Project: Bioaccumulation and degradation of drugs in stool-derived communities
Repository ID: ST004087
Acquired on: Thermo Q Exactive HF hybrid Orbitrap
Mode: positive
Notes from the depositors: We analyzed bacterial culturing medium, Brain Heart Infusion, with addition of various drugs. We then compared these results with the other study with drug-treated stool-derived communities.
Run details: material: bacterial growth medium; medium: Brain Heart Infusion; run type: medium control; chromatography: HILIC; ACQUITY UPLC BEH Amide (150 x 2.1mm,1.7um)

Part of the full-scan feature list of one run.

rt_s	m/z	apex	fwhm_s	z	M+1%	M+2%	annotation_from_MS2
50	102.1281	9.1e6	17	-	-	-	C6H16N+
51	181.0608	1.8e7	4	1	8	-
51	183.1129	7.1e6	4	1	9	-
51	250.0936	4.5e6	4	1	9	-	C10H12N5O3+
51	114.0552	3.7e6	4	1	6	-	C5H8NO2+
51	132.0656	3.1e6	3	-	-	-
51	210.0762	3.5e6	3	1	11	-	C10H12NO4+
51	205.0973	3.0e6	3	1	13	-	C11H13N2O2+
52	174.0914	4.0e7	2	1	11	-	C11H12NO+
52	96.0447	1.9e7	1	-	-	-
52	184.0605	9.7e6	5	1	9	-
53	125.0711	2.6e6	7	1	7	-	C6H9N2O+
53	151.0615	6.1e6	3	1	6	-	C6H7N4O+
53	176.1070	3.7e6	3	1	11	-
54	96.0447	8.8e7	2	1	5	-
54	136.1122	9.7e6	3	1	9	-	C9H14N+
54	61.0402	5.7e6	1	-	-	-
54	124.0871	6.7e6	20	-	-	-	C6H10N3+
54	167.0564	1.8e7	2	1	6	-	1-Methylxanthine, C6H6N4O2 [M+H]+
55	154.0499	5.9e6	4	1	8	-	1-Methyl-6-oxo-1,6-dihydropyridine-3-carboxylic acid, C7H7NO3 [M+H]+
55	201.9910	2.9e7	4	1	3	5
56	61.0401	8.6e8	2	1	0	-
56	110.0203	1.0e7	4	-	-	-
56	335.0437	3.0e6	3	1	17	-
56	62.0435	1.8e7	3	-	-	-
56	119.5231	1.5e7	2	-	-	-
56	154.9903	9.4e6	3	1	4	7
56	129.0260	7.0e6	3	-	-	-
56	112.0182	3.8e6	2	-	-	-
56	294.0171	2.9e6	3	1	11	-
56	61.0402	1.2e9	2	1	0	-
56	121.0722	6.8e7	3	1	2	-
56	108.0152	1.6e7	3	-	-	-
56	117.5180	1.4e7	2	-	-	-
56	108.5128	1.1e7	2	-	-	-
56	111.0205	1.0e7	3	-	-	-
56	113.9639	8.2e6	3	-	-	-
56	118.0157	8.0e6	2	-	-	-
56	160.9645	7.6e6	4	-	-	-
56	274.1220	6.4e6	4	1	13	-	C11H20N3O3S+
56	220.9967	5.4e6	2	-	-	-
56	99.0099	4.1e6	3	-	-	-
56	155.9855	3.7e6	3	1	18	-
56	173.9962	2.6e6	3	-	-	-
56	174.9913	2.6e6	2	-	-	-
57	86.0604	4.2e6	2	-	-	-
57	224.0917	2.7e6	4	1	11	-
57	61.0401	1.3e9	2	1	0	-
57	62.0372	1.2e7	3	-	-	-
57	102.0665	1.0e7	4	1	3	-
58	325.0230	7.4e6	5	1	13	8
58	283.9964	7.3e6	6	1	13	-
58	168.0655	4.6e6	6	-	-	-
58	150.0584	7.7e6	5	-	-	-	C5H12NO2S+
58	61.0402	9.0e8	2	1	2	-
59	61.0401	8.1e8	1	1	2	-
59	220.1179	7.0e6	4	1	11	-	pantothenic acid, C9H17NO5 [M+H]+
59	116.0708	5.4e6	6	1	6	-	C5H10NO2+
60	61.0402	5.7e8	2	-	-	-
60	170.0448	9.4e6	4	1	9	-
60	124.0870	7.1e6	3	-	-	-	C6H10N3+
60	393.0014	3.0e6	5	-	-	-
61	61.0402	4.3e8	3	-	-	-
61	199.1077	7.5e6	4	1	11	-
61	164.1070	3.5e6	4	1	14	-	C10H14NO+
62	74.0969	4.0e6	7	-	-	-
63	124.0871	7.4e6	4	-	-	-
63	245.0921	6.7e6	8	1	15	-	C13H13N2O3+
63	122.0966	1.2e8	4	1	9	-	C8H12N+
63	120.0657	8.7e7	5	1	4	1	C4H10NO3+
63	170.0600	3.1e6	8	-	-	-
64	74.0969	4.1e6	2	-	-	-
64	139.0503	1.0e8	4	1	7	-	Urocanic acid, C6H6N2O2 [M+H]+
65	166.1227	1.8e7	7	1	10	-	C10H16NO+
65	140.0707	1.3e7	5	1	8	-
65	185.0921	4.4e6	4	1	9	-
65	60.0450	3.2e6	16	-	-	-
65	123.1000	9.0e6	2	-	-	-
65	200.1071	7.4e6	5	1	15	-	C13H14NO+
66	88.1125	5.0e6	15	-	-	-
68	199.0827	3.9e6	12	1	7	-	C7H11N4O3+
69	61.0402	4.5e7	3	-	-	-
69	102.1280	1.0e7	13	-	-	-	C6H16N+
70	116.1072	6.0e7	4	1	0	-	C6H14NO+
70	158.0813	9.6e6	3	1	7	-	C7H12NO3+
70	167.0564	4.3e6	5	1	6	-	C6H7N4O2+
70	117.1105	3.5e6	4	-	-	-
71	61.0402	3.4e7	2	-	-	-
71	328.2484	9.5e6	4	1	20	2
71	168.1020	6.9e6	4	1	10	-
72	162.0761	3.4e7	5	1	6	1	C6H12NO4+
72	245.0957	5.5e6	5	-	-	-
72	168.0656	4.5e6	5	1	10	-	C8H10NO3+
72	190.0863	7.1e6	9	1	11	-	C11H12NO2+
73	302.2326	2.6e7	11	1	18	2
73	251.0776	3.9e6	7	-	-	-	C10H11N4O4+
73	150.0914	2.6e6	5	-	-	-	C9H12NO+
75	338.2326	2.9e6	5	1	20	-	C19H32NO4+
75	314.2326	2.1e7	5	1	19	2
75	252.0868	7.8e6	7	1	12	-	C12H14NO5+
75	177.0546	4.2e6	7	1	12	-
76	108.0810	1.1e7	2	-	-	-	C7H10N+
76	60.0449	3.1e6	3	-	-	-
77	61.0402	2.6e7	3	-	-	-
77	152.1070	1.2e7	6	1	10	-
78	147.0764	1.5e7	4	1	5	-
78	86.0604	1.5e7	4	1	5	-
78	184.0791	3.9e6	5	1	10	-
79	61.0402	2.1e7	2	-	-	-
79	279.1340	2.9e6	7	1	15	-	C14H19N2O4+
80	211.0577	3.2e6	6	1	10	-
80	61.0402	2.0e7	2	-	-	-
80	88.1125	5.8e6	4	-	-	-
80	206.1023	4.3e6	7	1	10	-	C8H16NO5+
80	60.0449	3.3e6	9	-	-	-
80	118.1228	2.9e6	5	1	7	-	C6H16NO+
81	124.0871	9.7e6	14	-	-	-	C6H10N3+
81	112.1123	4.5e6	4	1	8	-
82	108.0810	7.6e7	4	1	7	-	C7H10N+
82	61.0401	1.9e7	2	-	-	-
82	152.0706	6.1e6	5	1	9	-	C8H10NO2+
82	74.0969	4.4e6	17	-	-	-
82	156.1383	3.8e6	6	1	10	-	C9H18NO+
82	153.0580	3.2e6	3	1	7	-
82	86.0968	4.8e6	5	1	5	-
83	112.0395	1.7e7	2	-	-	-
83	124.0870	9.4e6	2	-	-	-	C6H10N3+
83	100.1124	5.9e6	2	-	-	-
84	197.0670	6.1e6	5	1	7	-	C7H9N4O3+
84	74.0969	3.8e6	4	-	-	-
85	112.0395	2.2e7	4	1	6	1
85	100.1124	8.2e6	3	1	7	-
85	198.1237	6.0e6	5	1	9	2
85	288.2169	4.1e6	9	1	15	-
85	196.1697	1.4e7	38	1	13	-	C12H22NO+
85	186.0761	2.6e6	4	1	11	-	C8H12NO4+
85	176.0706	6.7e7	5	1	11	-	C10H10NO2+
85	300.2170	1.7e7	11	1	18	-	CAR 9:1, C16H29NO4 [M+H]+
85	271.1653	9.5e6	12	1	14	-	FA 8:1 amide of glutamine, C13H22N2O4 [M+H]+
85	81.0339	4.6e6	3	1	7	-	C5H5O+
86	310.2013	5.4e7	11	1	19	2	CAR 10:3, C17H27NO4 [M+H]+
86	358.2588	1.4e7	4	1	21	3
87	61.0402	1.5e7	3	-	-	-
87	81.0339	4.5e6	2	-	-	-	C5H5O+
89	326.1962	3.4e6	4	1	19	-	CAR 10:3;O, C17H27NO5 [M+H]+
89	151.0615	2.1e7	4	1	6	-	C6H7N4O+
89	283.1037	2.0e7	5	1	12	1	1-Methylinosine, C11H14N4O5 [M+H]+
89	312.2169	5.5e6	16	1	18	-
90	74.0969	7.7e6	4	-	-	-
90	100.0760	6.6e6	3	1	5	-
91	138.0914	1.6e7	7	1	8	-	C8H12NO+
91	124.0871	1.1e7	10	-	-	-	C6H10N3+
92	61.0402	1.3e7	2	-	-	-
93	184.0639	3.8e6	3	-	-	-
94	154.0499	3.9e6	4	1	9	-	C7H8NO3+
94	116.1072	3.2e7	3	1	7	-	C6H14NO+
94	150.0914	2.0e7	3	1	9	-
94	124.0870	1.0e7	3	-	-	-	C6H10N3+
94	274.2013	3.6e6	6	1	17	-
94	125.0711	3.4e6	32	-	-	-	C6H9N2O+
95	74.0969	1.1e7	6	-	-	-
95	139.0502	4.9e6	3	1	8	-
95	94.0498	5.8e6	1	-	-	-
95	308.1856	2.6e6	3	1	16	-	C17H26NO4+
97	275.1389	2.6e6	2	-	-	-	C15H19N2O3+
97	94.0654	2.9e9	3	1	6	-	C6H8N+
97	95.0625	1.0e7	4	1	8	-
97	93.8102	3.2e6	5	-	-	-
98	94.0654	2.8e9	4	1	7	-	C6H8N+
98	93.0576	4.8e6	4	-	-	-
98	93.8096	3.0e6	3	-	-	-
98	94.3217	3.7e6	4	-	-	-
99	286.2012	5.1e7	3	1	17	2	C15H28NO4+
99	182.9851	2.0e7	17	-	-	-
99	141.9586	4.9e6	13	-	-	-
99	189.0732	4.2e6	8	-	-	-
99	184.1080	2.7e6	2	-	-	-
100	257.1131	1.3e7	4	1	12	-	C11H17N2O5+
100	166.0723	5.9e6	3	-	-	-
100	154.0499	4.8e6	4	-	-	-
100	60.0449	4.3e6	9	-	-	-
100	310.2011	2.9e6	4	-	-	-
100	138.0914	2.7e6	4	-	-	-
100	98.0967	8.0e6	2	1	8	-	C6H12N+
100	97.0763	4.0e6	3	-	-	-	C5H9N2+
100	222.9899	2.8e6	3	-	-	-
101	231.2067	6.0e6	3	1	11	-
101	372.0376	4.2e6	4	1	15	11
101	116.1072	1.7e8	3	1	6	-	C6H14NO+
101	125.0710	4.3e6	6	1	7	-
102	181.0529	5.3e7	2	1	7	4	C6H13O4S+
102	118.1228	7.2e6	1	1	11	-
102	163.0424	4.6e6	2	-	-	-
102	203.0349	4.1e6	2	-	-	-
102	96.0447	3.7e6	4	-	-	-
102	272.1856	3.0e6	5	1	16	-	CAR 7:1, C14H25NO4 [M+H]+
102	330.2275	1.0e7	4	1	19	3	CAR 10:1;O, C17H31NO5 [M+H]+
102	61.0402	8.7e6	4	-	-	-
102	284.1856	6.5e6	3	1	15	-	CAR 8:2, C15H25NO4 [M+H]+
102	60.0449	4.9e6	2	-	-	-
